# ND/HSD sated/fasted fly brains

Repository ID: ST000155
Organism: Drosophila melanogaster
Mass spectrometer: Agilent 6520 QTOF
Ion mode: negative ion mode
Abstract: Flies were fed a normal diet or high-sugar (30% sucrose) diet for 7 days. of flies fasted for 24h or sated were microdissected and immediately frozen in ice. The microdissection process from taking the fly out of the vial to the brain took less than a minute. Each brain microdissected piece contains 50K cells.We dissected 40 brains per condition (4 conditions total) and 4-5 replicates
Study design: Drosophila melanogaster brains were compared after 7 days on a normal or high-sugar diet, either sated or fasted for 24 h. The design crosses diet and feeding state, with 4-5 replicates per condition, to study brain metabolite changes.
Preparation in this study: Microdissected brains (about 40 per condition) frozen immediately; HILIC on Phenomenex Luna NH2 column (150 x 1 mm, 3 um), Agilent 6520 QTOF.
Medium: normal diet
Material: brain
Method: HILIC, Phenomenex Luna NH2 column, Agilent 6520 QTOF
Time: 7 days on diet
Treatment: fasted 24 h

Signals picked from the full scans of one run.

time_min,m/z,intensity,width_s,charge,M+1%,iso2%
24.63,114.927,1.4e3,154,-,-,-
24.63,544.845,8.8e2,37,-,-,-
24.64,254.903,1.2e3,7,-,-,-
24.66,330.906,1.6e3,45,-,-,-
24.66,390.865,1.1e3,26,-,-,-
24.66,198.952,9.0e2,19,-,-,-
24.66,168.963,7.4e2,56,-,-,-
24.66,143.108,6.8e2,32,-,-,-
24.68,208.069,7.4e2,18,-,-,-
24.68,716.766,6.9e2,4,-,-,-
24.69,699.798,8.2e2,79,-,-,-
24.71,196.903,1.4e3,9,-,-,-
24.73,176.932,1.6e3,34,-,-,-
24.73,176.979,6.3e2,14,-,-,-
24.76,864.742,8.6e2,23,-,-,-
24.78,150.940,1.0e3,13,-,-,-
24.78,285.051,7.0e2,8,-,-,-
24.79,761.766,8.6e2,109,-,-,-
24.79,392.858,6.7e2,9,-,-,-
24.81,413.875,1.4e3,9,-,-,-
24.81,374.855,1.4e3,32,-,-,-
24.81,94.982,9.1e2,32,-,-,-
24.81,141.016,7.9e2,24,-,-,-
24.81,593.778,6.9e2,32,-,-,-
24.81,522.844,6.3e2,7,-,-,-
24.81,152.932,6.3e2,39,-,-,-
24.83,537.808,1.1e3,12,-,-,-
24.83,255.232,8.2e2,5,-,-,-
24.83,812.754,6.4e2,11,1,49,-
24.84,270.929,9.8e2,11,-,-,-
24.84,295.884,7.1e2,7,-,-,-
24.84,345.015,6.4e2,10,-,-,-
24.86,252.923,9.7e2,10,-,-,-
24.88,379.909,1.1e3,40,-,-,-
24.89,306.077,6.7e2,20,-,-,-
24.89,459.829,6.3e2,12,-,-,-
24.89,312.981,6.3e2,4,-,-,-
24.91,254.957,9.3e2,10,-,-,-
24.91,197.038,9.3e2,12,-,-,-
24.91,276.927,8.7e2,21,-,-,-
24.91,362.896,8.4e2,15,-,-,-
24.91,516.816,7.7e2,10,-,-,-
24.91,431.838,7.7e2,10,-,-,-
24.93,681.792,1.1e3,205,-,-,-
24.93,348.856,7.9e2,31,-,-,-
24.93,171.137,7.1e2,28,-,-,-
24.94,196.909,1.6e3,11,-,-,-
24.94,838.751,7.8e2,11,-,-,-
24.94,438.879,6.5e2,11,-,-,-
24.96,658.787,1.1e3,20,-,-,-
24.96,597.822,8.2e2,21,-,-,-
24.96,176.981,7.6e2,17,-,-,-
24.96,253.016,7.6e2,7,-,-,-
24.96,701.799,6.7e2,48,-,-,-
24.98,330.847,1.0e3,26,-,-,-
24.98,595.806,1.0e3,6,-,-,-
24.98,516.798,7.0e2,7,-,-,-
24.98,296.882,6.8e2,13,-,-,-
24.98,804.767,6.8e2,59,1,56,-
24.99,291.083,1.1e3,8,-,-,-
24.99,478.836,9.7e2,57,-,-,-
24.99,381.902,6.8e2,26,-,-,-
24.99,672.757,6.7e2,35,-,-,-
25.01,212.914,1.3e3,14,-,-,-
25.03,452.827,7.6e2,27,-,-,-
25.03,762.765,6.8e2,141,-,-,-
25.04,252.925,1.4e3,40,-,-,-
25.04,553.817,1.3e3,147,-,-,-
25.04,838.742,9.9e2,44,-,-,-
25.04,623.823,7.3e2,156,-,-,-
25.06,260.920,1.8e3,46,-,-,-
25.08,332.890,9.4e2,38,-,-,-
25.08,275.881,8.9e2,27,-,-,-
25.08,198.954,7.7e2,18,-,-,-
25.11,621.825,9.6e2,65,-,-,-
25.11,390.867,8.6e2,15,-,-,-
25.11,356.852,7.3e2,6,-,-,-
25.11,295.888,7.2e2,19,-,-,-
25.13,658.795,1.0e3,13,-,-,-
25.13,595.796,9.4e2,14,-,-,-
25.13,337.064,7.7e2,44,-,-,-
25.13,174.055,6.3e2,14,-,-,-
25.14,150.941,1.1e3,16,-,-,-
25.14,544.845,7.3e2,43,-,-,-
25.14,761.775,6.8e2,7,-,-,-
25.14,195.941,6.6e2,8,-,-,-
25.16,314.889,1.3e3,9,-,-,-
25.16,374.852,1.2e3,9,1,29,45
25.16,537.811,8.0e2,18,-,-,-
25.18,254.960,1.1e3,9,-,-,-
25.18,271.879,6.3e2,16,-,-,-
25.19,340.894,6.4e2,74,-,-,-
25.21,682.790,1.6e3,203,-,-,-
25.21,399.865,1.1e3,12,-,-,-
25.21,199.002,6.6e2,8,-,-,-
25.21,373.863,6.3e2,30,-,-,-
25.23,551.814,7.0e2,27,-,-,-
25.23,559.807,6.8e2,19,-,-,-
25.24,657.792,1.4e3,359,-,-,-
25.24,390.865,8.8e2,10,-,-,-
25.24,699.791,6.9e2,24,-,-,-
25.24,614.780,6.6e2,34,-,-,-
25.24,701.792,6.5e2,12,-,-,-
25.26,700.802,1.4e3,8,-,-,-
25.26,198.952,9.8e2,8,-,-,-
25.26,581.814,8.7e2,97,-,-,-
25.26,491.806,7.6e2,20,-,-,-
25.28,254.906,1.7e3,101,-,-,-
25.28,374.857,1.5e3,15,-,-,-
25.28,597.820,7.6e2,20,-,-,-
25.28,983.990,6.7e2,12,-,-,-
25.28,362.892,6.6e2,10,-,-,-
25.28,690.761,6.2e2,35,-,-,-
25.29,640.783,1.2e3,154,-,-,-
25.29,253.018,8.5e2,22,-,-,-
25.29,312.984,8.2e2,8,-,-,-
25.29,431.838,7.2e2,16,-,-,-
25.29,319.888,7.1e2,32,-,-,-
25.29,736.771,6.8e2,51,-,-,-
25.29,94.981,6.6e2,19,-,-,-
25.31,176.045,1.2e3,86,-,-,-
25.31,537.804,9.1e2,11,-,-,-
25.31,114.925,9.0e2,10,-,-,-
25.31,521.845,7.4e2,45,-,-,-
25.31,491.801,7.0e2,25,-,-,-
25.31,454.815,6.6e2,6,-,-,-
25.33,501.839,1.6e3,240,-,-,-
25.33,285.047,9.4e2,55,-,-,-
25.33,317.891,8.4e2,114,-,-,-
25.33,171.138,7.3e2,26,-,-,-
25.33,807.984,6.4e2,11,-,-,-
25.34,639.786,1.1e3,22,-,-,-
25.34,691.976,1.1e3,60,-,-,-
25.34,683.790,9.9e2,26,-,-,-
25.34,701.804,7.0e2,8,-,-,-
25.36,197.039,1.1e3,96,-,-,-
25.36,253.022,1.0e3,16,-,-,-
25.36,235.919,7.6e2,57,-,-,-
25.36,313.900,6.8e2,7,-,-,-
25.38,734.769,1.3e3,193,-,-,-
25.38,658.790,1.2e3,185,-,-,-
25.38,759.769,1.1e3,147,-,-,-
25.38,276.929,9.3e2,11,-,-,-
25.38,276.876,9.2e2,18,-,-,-
25.38,254.958,9.2e2,10,-,-,-
25.38,287.911,9.0e2,43,-,-,-
25.38,452.824,6.7e2,13,-,-,-
25.39,157.123,1.5e3,40,-,-,-
25.39,176.979,8.7e2,27,-,-,-
25.41,275.877,8.3e2,9,-,-,-
25.41,332.892,7.6e2,11,-,-,-
25.43,285.051,8.3e2,11,-,-,-
25.43,762.766,7.6e2,70,-,-,-
25.43,786.758,7.4e2,66,-,-,-
25.44,413.824,1.5e3,11,-,-,-
25.44,175.957,7.9e2,35,-,-,-
25.46,319.889,8.9e2,9,-,-,-
25.48,392.853,9.1e2,41,-,-,-
25.48,295.891,7.8e2,26,-,-,-
25.48,613.782,7.7e2,23,-,-,-
25.49,330.907,1.5e3,20,-,-,-
25.49,413.875,1.5e3,11,-,-,-
25.49,759.770,1.0e3,77,-,-,-
25.51,254.954,8.8e2,8,-,-,-
25.53,150.939,9.8e2,11,-,-,-
25.53,630.794,8.5e2,62,-,-,-
25.54,595.803,1.0e3,38,-,-,-
25.54,198.998,9.0e2,38,-,-,-
25.54,516.809,8.4e2,17,-,-,-
25.54,291.084,8.2e2,20,-,-,-
25.54,348.858,8.0e2,19,-,-,-
25.54,701.804,6.9e2,20,-,-,-
25.56,374.854,1.3e3,121,-,-,-
25.56,252.921,1.1e3,19,-,-,-
25.56,550.767,8.0e2,59,-,-,-
25.58,354.957,1.2e3,45,-,-,-
25.58,312.985,8.5e2,17,-,-,-
25.58,699.799,8.3e2,5,-,-,-
25.58,984.001,7.6e2,66,-,-,-
25.59,535.082,1.3e3,13,-,-,-
25.59,134.971,7.7e2,33,-,-,-
25.59,320.885,6.8e2,15,-,-,-
25.61,176.932,1.6e3,85,-,-,-
25.63,622.823,1.1e3,24,-,-,-
25.63,254.957,8.2e2,21,-,-,-
25.63,432.827,7.3e2,6,-,-,-
25.63,735.770,7.1e2,64,-,-,-
25.63,492.808,6.7e2,14,-,-,-
25.63,296.879,6.3e2,15,-,-,-
25.64,314.887,1.3e3,14,-,-,-
25.64,276.928,8.8e2,11,-,-,-
25.66,171.141,7.0e2,8,-,-,-
25.66,348.853,6.9e2,12,-,-,-
25.68,150.937,8.4e2,14,-,-,-
25.68,400.865,7.2e2,17,-,-,-
25.68,356.852,6.5e2,7,-,-,-
25.69,726.791,7.9e2,41,-,-,-
25.69,538.802,6.9e2,39,-,-,-
25.71,701.795,6.8e2,23,-,-,-
25.73,597.817,7.4e2,14,-,-,-
